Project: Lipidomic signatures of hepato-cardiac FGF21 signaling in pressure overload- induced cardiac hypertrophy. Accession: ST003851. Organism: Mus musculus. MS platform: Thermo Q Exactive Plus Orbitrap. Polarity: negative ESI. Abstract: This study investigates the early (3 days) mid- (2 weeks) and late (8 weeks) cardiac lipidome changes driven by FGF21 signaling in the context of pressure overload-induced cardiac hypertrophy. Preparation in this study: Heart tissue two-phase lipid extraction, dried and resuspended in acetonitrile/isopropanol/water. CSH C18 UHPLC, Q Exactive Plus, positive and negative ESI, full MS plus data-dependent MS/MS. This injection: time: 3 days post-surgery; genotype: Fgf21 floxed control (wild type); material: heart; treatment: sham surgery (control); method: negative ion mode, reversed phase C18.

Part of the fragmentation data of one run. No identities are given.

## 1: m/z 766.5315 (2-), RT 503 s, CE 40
- high: 279.2327, 307.2641, 766.5355
- mid: 140.0105, 196.0373, 255.2326, 256.2373, 283.2635, 284.2666, 301.2170, 302.2191, 329.2488, 330.2524, 331.2548
- low: 121.9997, 180.9750, 221.3191, 250.6146, 257.2389, 285.2666, 286.2615, 288.9544, 303.2248, 327.5834, 402.9969, 446.0809, 453.2808, 462.5925, 476.2769, 941.6509

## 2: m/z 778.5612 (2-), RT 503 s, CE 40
- high: 255.2332, 329.2490, 718.5408
- mid: 466.3321
- low: 168.0421, 269.2487, 303.2331, 1431.2014

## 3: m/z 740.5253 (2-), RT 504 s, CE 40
- high: 255.2335, 279.2331, 281.2486, 305.2485, 740.5262
- mid: 140.0105
- low: 102.9026, 115.9194, 137.5372, 196.0380, 214.6059, 452.2768, 489.0566, 857.8942, 1131.4066

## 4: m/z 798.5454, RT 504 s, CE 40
- high: 78.9573, 283.2429, 327.2339, 488.3139, 798.5507
- mid: 61.9432, 63.9284, 74.9356, 140.0109, 301.8379, 335.3745, 401.8893, 539.9651, 540.3211, 603.2661

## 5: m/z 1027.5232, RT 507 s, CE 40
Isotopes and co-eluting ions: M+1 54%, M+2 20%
- high: 90.9222, 90.9320, 91.9299, 107.9248, 109.9407, 149.9359, 193.9264
- mid: 89.9241, 93.9455, 108.9321, 146.9219, 147.9195, 192.9283, 217.8806, 254.0580, 960.9623, 1008.6035

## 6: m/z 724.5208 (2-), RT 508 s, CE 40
- high: 303.2324, 304.2358, 305.2401, 724.5210
- mid: 436.2856, 437.2885, 438.2910
- low: 124.0142, 140.0107, 357.0004, 358.2238, 419.2787, 621.4169, 698.5676, 789.8224, 923.4523, 1005.1157, 1130.1410

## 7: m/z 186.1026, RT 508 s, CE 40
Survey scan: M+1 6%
- high: 186.1028
- mid: 116.9943, 142.8971, 145.0760, 158.8921, 170.0714
- low: 98.0640, 99.9250, 119.0780

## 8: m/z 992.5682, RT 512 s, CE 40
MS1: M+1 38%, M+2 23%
- high: 115.9193, 158.9745
- low: 99.9243, 116.9272, 132.9228, 441.3690

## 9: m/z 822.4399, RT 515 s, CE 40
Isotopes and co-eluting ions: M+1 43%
- high: 78.9574, 179.8919, 196.8949, 822.4460
- mid: 99.9243, 118.9262, 205.2078, 239.2396, 536.2319, 762.4080

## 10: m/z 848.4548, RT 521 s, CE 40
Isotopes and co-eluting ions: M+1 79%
- high: 78.9575, 99.9245, 179.8914, 196.8945, 830.4468, 848.4471
- mid: 114.9475, 115.9193, 134.8993, 239.2390, 311.2213, 338.9569, 458.4930, 469.7445, 475.0069, 482.1768, 583.0176, 610.8520, 788.4102

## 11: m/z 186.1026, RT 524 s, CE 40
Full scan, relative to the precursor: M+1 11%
- high: 186.1028
- mid: 116.9945, 142.8970, 158.8916, 170.0714
- low: 71.9485, 92.9949, 131.1227, 145.0754, 147.9606, 168.8951

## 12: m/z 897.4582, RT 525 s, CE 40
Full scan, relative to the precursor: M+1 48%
- high: 78.9575, 539.2064
- mid: 101.0807, 139.9068, 169.2126, 219.8129, 491.1923, 511.2147, 805.4520

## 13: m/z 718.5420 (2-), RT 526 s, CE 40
- high: 255.2333, 718.5413
- low: 168.0421, 480.3097

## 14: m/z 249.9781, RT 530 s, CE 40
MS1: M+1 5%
- high: 56.0363, 71.0970, 103.9188, 107.9754, 167.0659

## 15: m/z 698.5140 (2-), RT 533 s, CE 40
- high: 279.2326, 698.5149
- mid: 436.2841
- low: 140.0101, 196.0370, 239.2383, 255.2329

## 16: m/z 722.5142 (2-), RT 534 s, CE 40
- high: 303.2325, 722.5141
- mid: 140.0103, 196.0378, 259.2447, 418.2743, 436.2819
- low: 145.2548, 181.5994, 239.2389, 258.3007, 268.6873, 314.6913, 338.2836, 360.1641, 442.2717, 635.9094, 879.6907, 1247.5048, 1361.5714

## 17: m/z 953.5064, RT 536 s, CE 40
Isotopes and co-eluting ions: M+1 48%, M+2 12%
- high: 90.9220, 90.9319, 91.9300, 107.9252, 149.9361, 193.9259
- mid: 72.9938, 89.9240, 93.9457, 109.9406, 213.9545, 270.9908, 601.3566

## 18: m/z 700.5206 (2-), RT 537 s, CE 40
- high: 279.2328, 280.2362, 281.2389, 700.5211
- low: 97.9592, 140.0105, 159.8422, 196.0375, 255.2320, 261.5314, 438.2906, 746.2837, 960.4267

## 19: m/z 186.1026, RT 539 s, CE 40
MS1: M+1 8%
- high: 186.1027
- mid: 116.9941, 142.8970, 145.0762, 158.8918, 170.0714
- low: 58.8939, 59.9130, 97.9298, 99.9236, 107.1154, 125.0956, 170.8227

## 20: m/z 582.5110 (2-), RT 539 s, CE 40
- high: 280.2640, 536.5042
- mid: 120.7397, 164.9137, 175.9317, 195.0343, 237.2229, 256.5565, 310.1496, 446.3774, 486.6145, 549.4540, 733.4500, 744.4454, 771.1550, 934.9259

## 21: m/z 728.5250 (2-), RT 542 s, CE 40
- high: 269.2486, 279.2328, 728.5259
- low: 119.5018, 141.3794, 164.9949, 263.8861, 306.6949, 466.2944, 932.8364, 1130.1180, 1250.7437

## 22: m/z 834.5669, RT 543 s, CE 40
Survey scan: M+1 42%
- high: 78.9576, 152.9951, 283.2667, 327.2344, 834.5708
- mid: 61.0875, 392.9088, 423.7194

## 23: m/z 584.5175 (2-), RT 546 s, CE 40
- high: 538.5109
- mid: 100.9597, 114.0382, 162.7900, 266.4693, 271.3167, 279.6682, 280.2640, 281.2678, 304.0069, 536.5019, 572.8582, 759.4402, 790.7962, 1028.4933

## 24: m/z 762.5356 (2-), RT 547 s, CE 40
- high: 327.2332, 328.2364, 762.5372
- mid: 140.0104, 255.2338, 283.2422, 284.2462, 329.2402, 450.2986, 451.3029, 452.3048
- low: 105.7763, 115.0845, 121.3782, 138.9864, 154.8051, 196.0370, 229.1953, 254.2571, 285.2491, 433.2952, 702.5529, 1278.3530

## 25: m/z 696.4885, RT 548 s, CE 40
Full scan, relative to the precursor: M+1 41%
- high: 115.9194
- mid: 158.9739
- low: 103.8599, 112.9725, 360.3882, 641.0256

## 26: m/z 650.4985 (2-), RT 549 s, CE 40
- high: 112.9842
- mid: 107.2362, 135.3527, 160.2106, 161.5708, 181.5548, 220.6339, 888.0878, 1125.1831

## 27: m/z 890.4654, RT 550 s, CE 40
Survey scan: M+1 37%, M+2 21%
- high: 78.9574, 99.9244, 179.8912, 196.8940, 890.4636
- mid: 114.9479, 115.9191, 141.9587, 152.9945, 180.8987, 196.0382, 283.2635, 546.2329, 564.2394, 830.4239, 872.4586
- low: 110.8616, 170.8276, 199.7875, 305.0301, 468.3725

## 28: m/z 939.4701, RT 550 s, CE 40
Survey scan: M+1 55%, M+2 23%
- high: 78.9575, 583.2333
- mid: 140.0110, 170.8884, 185.9149, 196.0375, 252.9567, 270.9665, 283.2643, 288.9745, 481.3134, 537.2275, 539.2460, 555.2372, 627.2054, 683.1357, 804.4433, 847.4642
- low: 138.9787

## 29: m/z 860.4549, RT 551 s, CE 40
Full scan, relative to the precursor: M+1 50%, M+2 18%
- high: 78.9574, 196.8943, 516.2180, 860.4558
- mid: 99.9241, 100.9444, 115.9189, 179.8905, 180.8989, 253.2550, 800.4125, 842.4469

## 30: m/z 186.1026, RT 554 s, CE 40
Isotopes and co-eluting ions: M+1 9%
- high: 186.1028
- mid: 99.9246, 116.9945, 145.0759, 170.0716
- low: 83.9477, 158.8928, 166.9915

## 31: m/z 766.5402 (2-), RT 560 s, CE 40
- high: 255.2332, 331.2643, 766.5405
- mid: 128.5268, 140.0118, 140.9202, 179.4083, 274.3689, 298.0238, 452.2807, 569.1497, 652.1555, 842.6959, 1216.4425, 1298.6885

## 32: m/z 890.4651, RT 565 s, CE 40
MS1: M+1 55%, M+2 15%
- high: 78.9575, 99.9243, 179.8914, 196.8943, 283.2646, 546.2293, 890.4653
- mid: 114.9477, 115.9193, 141.9590, 152.9948, 180.8993, 196.0375, 419.2590, 564.2402, 830.4207, 872.4555
- low: 62.9624, 96.9680, 116.9271, 194.8782, 204.9223, 205.9305, 222.9342, 247.9424, 261.9569, 279.9673, 327.2332, 463.1547, 544.2105, 588.1824, 620.1755, 788.5233, 886.4442

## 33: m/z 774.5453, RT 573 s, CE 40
- high: 78.9575, 327.2349, 329.2489, 355.2650, 464.3103, 740.6768, 774.5485
- mid: 85.9887, 179.1793, 211.8326, 216.1019, 436.2877, 462.5111, 485.2253

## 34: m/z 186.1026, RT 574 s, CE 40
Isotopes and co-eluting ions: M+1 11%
- high: 186.1029
- mid: 116.9944, 145.0760, 166.9919, 170.0715
- low: 68.9818, 92.9941, 104.0224

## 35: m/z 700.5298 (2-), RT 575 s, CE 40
- high: 279.2327, 700.5297
- mid: 438.2999
- low: 99.9086, 203.3233, 290.0300, 1286.9692

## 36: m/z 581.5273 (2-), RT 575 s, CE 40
- high: 96.6006, 131.9177, 172.7341, 173.5115, 219.3805, 222.3493, 291.1277, 445.6405, 494.3305, 535.5233

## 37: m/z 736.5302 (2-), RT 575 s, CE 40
- high: 303.2325, 736.5301
- mid: 196.0370, 314.1246, 350.6931, 450.2984, 490.0369, 496.8221, 637.4516, 717.2944, 1143.7660
- low: 140.3121, 146.1236

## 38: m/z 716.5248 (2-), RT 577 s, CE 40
- high: 255.2331, 281.2483, 716.5253
- mid: 140.0101
- low: 196.0379, 452.2769

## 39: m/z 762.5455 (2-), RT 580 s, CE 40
- high: 327.2333, 329.2494, 762.5461
- mid: 140.0105, 255.2345, 283.2419, 452.3156
- low: 112.4622, 152.9945, 181.3755, 182.1176, 319.9670, 364.4519, 469.1424, 611.0385

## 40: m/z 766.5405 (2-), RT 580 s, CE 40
- high: 283.2635, 303.2326, 766.5415
- mid: 140.0098, 196.0377, 259.2434, 326.9002, 480.3109, 531.5026, 1032.9736, 1277.6097
- low: 106.4240, 276.9866, 401.0046, 474.4582, 501.6557, 629.7051
